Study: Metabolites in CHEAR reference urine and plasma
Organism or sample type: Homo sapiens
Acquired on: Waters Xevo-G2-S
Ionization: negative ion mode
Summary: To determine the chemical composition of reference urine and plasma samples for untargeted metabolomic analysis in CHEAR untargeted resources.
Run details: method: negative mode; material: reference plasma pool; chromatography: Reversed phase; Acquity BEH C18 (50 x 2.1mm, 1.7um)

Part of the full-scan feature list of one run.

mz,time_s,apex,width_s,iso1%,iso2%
983.041,312,3.0e3,9,-,-
767.984,312,2.9e3,8,-,-
555.003,312,2.3e3,13,-,-
1189.084,312,2.3e3,6,-,-
288.990,312,2.1e3,9,-,-
343.902,313,9.5e3,13,-,-
714.033,313,8.9e3,6,-,-
1040.027,313,4.8e3,5,-,-
137.036,313,3.4e3,7,-,-
230.988,313,2.8e3,12,-,-
251.054,313,2.6e3,20,-,-
154.997,313,2.5e3,8,-,-
379.009,313,2.2e3,10,-,-
691.015,314,1.0e4,8,-,-
85.029,314,6.5e3,31,-,-
147.030,314,3.0e3,26,-,-
240.993,314,2.6e3,16,-,-
412.996,314,2.6e3,13,-,-
650.956,314,2.6e3,7,-,-
595.013,314,2.5e3,9,-,-
449.000,314,2.1e3,9,-,-
291.083,314,2.0e3,16,-,-
294.998,314,2.0e3,5,-,-
354.996,315,6.9e3,7,-,-
690.979,315,6.9e3,10,-,-
339.000,315,6.0e3,5,-,-
280.985,315,2.8e3,11,-,-
437.011,315,2.2e3,26,-,-
352.987,316,6.9e3,14,-,-
367.001,316,2.8e3,13,-,-
262.993,316,2.3e3,13,-,-
225.001,316,2.2e3,10,-,-
455.017,316,2.2e3,17,-,-
249.000,316,2.1e3,29,-,-
490.991,316,2.0e3,11,-,-
129.019,318,1.1e4,31,-,-
195.051,318,7.6e3,23,-,-
784.979,318,6.0e3,16,-,-
840.905,318,5.0e3,5,-,-
1180.119,318,4.7e3,8,79,-
354.984,318,4.4e3,9,-,-
686.062,318,4.1e3,9,-,-
274.989,318,3.8e3,13,-,-
431.012,318,3.1e3,9,-,-
376.991,318,3.1e3,13,-,-
315.005,318,2.9e3,10,-,-
398.994,318,2.8e3,34,-,-
418.991,318,2.4e3,6,-,-
487.023,318,2.3e3,14,-,-
1053.045,318,2.2e3,11,-,-
434.997,318,2.2e3,8,-,-
429.002,318,2.1e3,9,-,-
465.005,318,2.1e3,20,-,-
395.004,318,2.0e3,11,-,-
290.986,318,2.0e3,8,-,-
145.098,319,1.0e4,6,-,-
686.028,319,7.8e3,8,-,-
316.045,319,5.4e3,23,-,-
343.872,319,5.2e3,11,-,-
642.003,319,5.0e3,8,-,-
1180.078,319,3.1e3,7,56,-
1032.015,319,2.8e3,11,77,-
937.091,319,2.4e3,6,-,-
366.992,319,2.4e3,11,-,-
1033.081,319,2.3e3,5,-,-
321.006,319,2.2e3,11,-,-
471.015,319,2.2e3,13,-,-
641.972,319,2.1e3,6,-,-
545.009,319,1.9e3,9,-,-
933.076,320,1.3e4,7,-,-
697.013,320,5.8e3,9,-,-
838.115,320,5.8e3,6,-,-
257.015,320,5.5e3,8,-,-
936.064,320,5.3e3,8,-,-
190.976,320,5.1e3,14,-,-
227.978,320,4.6e3,6,-,-
1180.148,320,4.1e3,6,-,-
685.005,320,3.8e3,16,-,-
698.002,320,3.2e3,11,-,-
439.008,320,2.6e3,8,-,-
389.009,320,2.5e3,16,-,-
421.015,320,2.5e3,17,-,-
698.993,320,2.3e3,22,-,-
505.002,320,2.2e3,10,-,-
466.943,320,2.1e3,7,-,-
472.994,320,2.0e3,9,-,-
283.007,320,2.0e3,13,-,-
446.996,321,3.8e3,18,-,-
406.994,321,3.6e3,16,-,-
275.001,321,3.0e3,22,-,-
401.002,321,2.8e3,12,-,-
276.993,321,2.7e3,17,-,-
454.995,321,2.6e3,21,-,-
541.010,321,2.5e3,7,-,-
889.035,321,2.4e3,8,-,-
372.986,321,2.4e3,13,-,-
334.987,321,2.2e3,8,-,-
214.993,321,2.2e3,17,-,-
688.043,321,2.0e3,7,-,-
353.002,322,1.4e4,14,-,-
368.993,322,6.1e3,7,-,-
789.956,322,5.0e3,15,-,-
348.960,322,4.2e3,19,-,-
696.013,322,4.0e3,12,-,-
446.931,322,3.0e3,9,-,-
533.001,322,2.9e3,9,-,-
1034.079,322,2.5e3,6,-,-
811.950,322,2.2e3,7,-,-
519.018,322,2.0e3,8,-,-
766.843,323,1.4e4,7,62,-
766.812,323,8.2e3,3,-,-
368.988,323,7.5e3,21,-,-
466.961,323,4.6e3,9,-,-
264.991,323,3.9e3,22,-,-
341.009,323,3.8e3,14,-,-
193.032,323,3.3e3,7,-,-
864.809,323,2.6e3,4,-,-
423.010,323,2.6e3,18,-,-
370.976,323,2.4e3,7,-,-
260.992,323,2.4e3,16,-,-
1056.004,323,2.3e3,25,-,-
224.997,323,2.1e3,7,-,-
1032.031,323,2.0e3,7,-,-
691.006,324,1.4e4,25,-,-
695.037,324,4.8e3,8,-,-
711.985,324,4.6e3,29,-,-
302.018,324,4.3e3,27,-,-
696.991,324,4.1e3,21,-,-
542.941,324,2.6e3,10,-,-
196.894,324,2.4e3,7,-,-
726.955,324,2.2e3,18,-,-
1082.546,324,2.2e3,6,-,-
789.977,325,1.1e4,20,-,-
694.017,325,1.0e4,8,-,-
710.959,325,7.3e3,7,-,-
660.056,325,4.5e3,10,-,-
919.073,325,4.4e3,7,-,-
1037.028,325,4.4e3,21,-,-
259.020,325,3.1e3,8,-,-
380.992,325,3.0e3,17,-,-
1132.008,325,2.7e3,12,-,-
672.020,325,2.7e3,7,-,-
539.037,325,2.4e3,6,-,-
488.998,325,1.9e3,7,-,-
399.012,325,1.9e3,17,-,-
299.971,326,4.5e3,38,-,-
1039.014,326,4.3e3,12,-,-
374.996,326,3.8e3,11,-,-
792.983,326,3.1e3,20,-,-
533.008,326,3.1e3,14,-,-
352.976,326,3.1e3,10,-,-
708.989,326,2.9e3,8,-,-
302.985,326,2.8e3,8,-,-
331.008,326,2.6e3,7,-,-
412.989,326,2.4e3,13,-,-
631.001,326,2.4e3,16,-,-
619.018,326,2.4e3,9,-,-
319.002,326,2.2e3,9,-,-
529.020,326,2.1e3,6,-,-
364.994,326,2.1e3,13,-,-
539.943,327,1.4e4,23,-,-
688.902,327,3.7e3,12,-,-
305.012,327,3.3e3,16,-,-
343.852,327,3.0e3,6,-,-
919.035,327,3.0e3,10,-,-
372.993,327,2.8e3,6,-,-
242.996,327,2.7e3,11,-,-
277.010,327,2.3e3,4,-,-
257.024,327,2.0e3,9,-,-
352.999,328,1.1e4,9,-,-
789.991,328,1.0e4,22,20,-
315.010,328,3.4e3,6,-,-
351.994,328,3.2e3,16,-,-
1016.998,328,2.9e3,7,-,-
268.993,328,2.6e3,12,-,-
400.988,328,2.4e3,18,-,-
230.985,328,2.2e3,6,-,-
270.983,328,2.1e3,5,-,-
442.995,328,2.0e3,5,-,-
637.009,328,1.9e3,23,-,-
787.993,329,1.3e4,9,-,-
446.978,329,7.6e3,5,-,-
788.982,329,6.3e3,11,-,-
541.900,329,5.2e3,28,-,-
792.998,329,3.7e3,25,-,-
699.021,329,3.0e3,33,-,-
240.990,329,2.8e3,13,-,-
547.956,329,2.7e3,13,-,-
229.997,329,2.6e3,17,-,-
288.999,329,2.5e3,22,-,-
255.003,329,2.4e3,12,-,-
268.980,329,2.2e3,10,-,-
887.982,329,2.1e3,13,-,-
621.013,329,2.0e3,12,-,-
343.859,330,3.2e3,18,-,-
1035.022,330,3.1e3,17,-,-
840.868,330,3.1e3,23,-,-
684.985,330,2.7e3,8,-,-
605.324,330,2.5e3,4,-,-
319.006,330,2.3e3,7,-,-
433.020,330,2.2e3,10,-,-
830.933,330,2.2e3,9,-,-
180.990,330,2.1e3,31,-,-
686.982,331,1.0e4,7,17,-
338.990,331,1.0e4,20,-,-
396.963,331,8.7e3,9,-,-
784.958,331,5.5e3,13,-,-
193.027,331,3.6e3,12,-,-
336.991,331,3.6e3,16,-,-
547.947,331,2.8e3,18,-,-
791.004,331,2.4e3,22,-,-
294.993,331,2.2e3,9,-,-
691.019,332,8.4e3,11,-,-
273.989,332,6.7e3,16,-,-
660.044,332,6.4e3,30,-,-
691.841,332,4.9e3,10,-,-
604.830,332,4.6e3,8,-,-
330.990,332,4.0e3,19,-,-
1034.979,332,3.0e3,23,-,-
1153.924,332,2.8e3,25,-,-
1134.993,332,2.5e3,29,-,-
536.889,332,2.5e3,14,-,-
944.476,332,2.4e3,5,-,-
1153.992,332,2.3e3,6,-,-
348.954,332,2.0e3,9,-,-
791.972,333,4.5e3,12,-,-
541.890,333,3.8e3,17,-,-
1131.942,333,3.7e3,8,-,-
381.007,333,3.2e3,7,-,-
355.015,333,3.0e3,10,-,-
321.003,333,2.3e3,7,-,-
689.930,333,2.3e3,17,-,-
366.995,333,2.3e3,18,-,-
695.996,333,2.2e3,8,-,-
451.008,333,2.1e3,19,-,-
1034.022,334,6.9e3,20,-,-
944.003,334,5.6e3,6,-,-
808.928,334,5.1e3,16,-,-
242.987,334,3.4e3,13,-,-
374.987,334,2.9e3,9,-,-
370.993,334,2.7e3,14,-,-
537.001,334,2.3e3,10,-,-
235.000,334,2.3e3,14,-,-
510.989,334,2.2e3,11,-,-
993.495,334,2.0e3,4,-,-
360.982,334,1.9e3,11,-,-
346.944,334,1.9e3,10,-,-
351.000,335,9.9e3,13,31,-
353.007,335,7.2e3,16,-,-
710.956,335,6.5e3,17,-,-
448.982,335,3.4e3,13,-,-
1035.007,335,3.0e3,9,-,-
1132.996,335,2.9e3,8,-,-
299.007,335,2.9e3,10,-,-
318.985,335,2.6e3,10,-,-
446.953,335,2.4e3,6,-,-
579.002,335,2.3e3,11,-,-
887.936,335,2.2e3,14,-,-
426.028,335,2.0e3,18,-,-
479.003,335,2.0e3,8,-,-
784.991,336,7.6e3,18,-,-
495.886,336,4.8e3,12,-,-
906.908,336,4.5e3,6,-,-
316.991,336,4.4e3,11,-,-
906.948,336,4.1e3,26,-,-
786.891,336,4.0e3,16,-,-
938.870,336,3.5e3,23,-,-
322.990,336,2.7e3,9,-,-
583.914,336,2.6e3,7,-,-
661.042,336,2.5e3,7,-,-
587.015,336,2.3e3,7,-,-
334.998,336,2.1e3,8,-,-
370.974,336,2.0e3,10,-,-
619.008,336,2.0e3,12,-,-
945.036,336,1.9e3,7,-,-
1036.855,336,1.9e3,7,-,-
276.982,336,1.9e3,9,-,-
691.829,337,5.4e3,16,-,-
791.982,337,4.0e3,9,-,-
357.005,337,3.5e3,8,-,-
685.021,337,3.1e3,4,-,-
887.963,337,2.9e3,22,-,-
1177.044,337,2.8e3,20,-,-
228.985,337,2.5e3,24,-,-
405.000,337,2.2e3,7,-,-
180.988,337,2.1e3,17,-,-
505.016,337,2.1e3,8,-,-
708.982,337,2.0e3,4,-,-
840.899,338,5.4e3,7,-,-
692.985,338,3.3e3,12,-,-
286.992,338,3.2e3,22,-,-
218.986,338,3.1e3,24,-,-
272.996,338,3.0e3,11,-,-
297.002,338,3.0e3,19,-,-
381.004,338,2.9e3,8,-,-
517.006,338,2.6e3,23,-,-
196.924,338,2.5e3,13,-,-
460.987,338,2.3e3,7,-,-
345.956,338,2.2e3,7,-,-
558.010,338,2.2e3,29,-,-
449.005,338,2.1e3,13,-,-
1149.035,338,2.1e3,12,-,-
446.973,339,6.2e3,15,-,-
209.030,339,5.8e3,15,-,-
135.971,339,3.6e3,41,-,-
697.001,339,3.5e3,16,-,-
303.009,339,3.2e3,10,-,-
362.991,339,3.1e3,14,-,-
501.001,339,2.8e3,16,-,-
453.006,339,2.6e3,19,-,-
192.993,339,2.3e3,16,-,-
597.018,339,2.1e3,5,-,-
547.977,339,2.1e3,17,-,-
422.992,339,2.0e3,12,-,-
1149.013,339,2.0e3,12,-,-
533.000,339,1.9e3,13,-,-
373.009,340,3.2e3,18,-,-
788.957,340,3.1e3,9,-,-
220.986,340,2.8e3,20,-,-
298.986,340,2.6e3,14,-,-
412.987,340,2.5e3,10,-,-
431.008,340,2.4e3,9,-,-
436.992,340,2.3e3,11,-,-
481.010,340,2.2e3,6,-,-
316.049,341,4.5e3,6,-,-
1131.959,341,4.3e3,10,-,-
308.996,341,4.3e3,14,-,-
328.993,341,3.5e3,12,-,-
280.990,341,2.7e3,13,-,-
184.985,341,2.5e3,21,-,-
440.988,341,2.3e3,11,-,-
385.011,341,2.3e3,10,-,-
400.994,341,2.2e3,18,-,-
884.953,341,2.1e3,12,-,-
346.057,341,1.9e3,5,-,-
306.996,342,4.8e3,17,-,-
691.031,342,4.6e3,12,-,-
840.891,342,4.5e3,7,-,-
259.001,342,2.9e3,13,-,-
202.997,342,2.9e3,8,-,-
241.011,342,2.4e3,10,-,-
275.020,342,2.4e3,21,-,-
242.981,342,2.3e3,14,-,-
240.989,342,2.3e3,10,-,-
688.026,342,2.1e3,13,-,-
261.001,342,2.1e3,18,-,-
928.911,342,2.0e3,19,-,-
354.991,343,6.5e3,19,-,-
693.991,343,4.9e3,9,62,-
539.924,343,4.1e3,6,-,-
495.881,343,3.9e3,4,-,-
334.992,343,3.6e3,11,-,-
396.948,343,3.5e3,14,-,-
982.936,343,3.2e3,16,-,-
152.895,343,3.0e3,55,-,-
455.004,343,3.0e3,14,-,-
303.018,343,2.7e3,12,-,-
551.026,343,2.5e3,8,-,-
364.989,343,2.4e3,13,-,-
497.005,343,2.3e3,10,-,-
375.006,343,2.3e3,17,-,-
466.959,343,2.2e3,12,-,-
484.996,343,2.2e3,6,-,-
423.015,343,2.1e3,11,-,-
165.040,343,2.0e3,12,-,-
788.993,344,4.5e3,13,-,-
547.956,344,4.5e3,11,-,-
254.983,344,4.3e3,22,-,-
368.981,344,3.9e3,10,-,-
406.997,344,3.3e3,7,-,-
232.990,344,3.2e3,10,-,-
170.989,344,3.2e3,17,-,-
464.953,344,3.0e3,8,-,-
250.992,344,2.5e3,23,-,-
521.012,344,2.4e3,19,-,-
447.982,344,2.3e3,8,-,-
535.009,344,2.1e3,4,-,-
344.957,345,1.0e4,29,-,-
353.002,345,9.0e3,10,-,-
343.879,345,4.9e3,7,-,-
315.003,345,4.5e3,24,-,-
784.962,345,3.8e3,9,-,-
413.014,345,3.2e3,15,-,-
531.006,345,3.1e3,14,-,-
247.001,345,2.9e3,11,-,-
372.987,345,2.9e3,5,-,-
324.996,345,2.8e3,18,-,-
302.984,345,2.7e3,7,-,-
190.969,345,2.6e3,9,-,-
437.020,345,2.6e3,7,-,-
405.006,345,2.5e3,11,-,-
365.011,345,2.3e3,7,-,-
282.992,345,2.3e3,10,-,-
435.011,345,2.1e3,13,-,-
295.005,345,2.1e3,7,-,-
539.947,346,1.3e4,12,-,-
1153.963,346,4.9e3,26,48,-
176.936,346,4.8e3,75,-,-
442.978,346,3.9e3,8,-,-
309.002,346,3.5e3,21,-,-
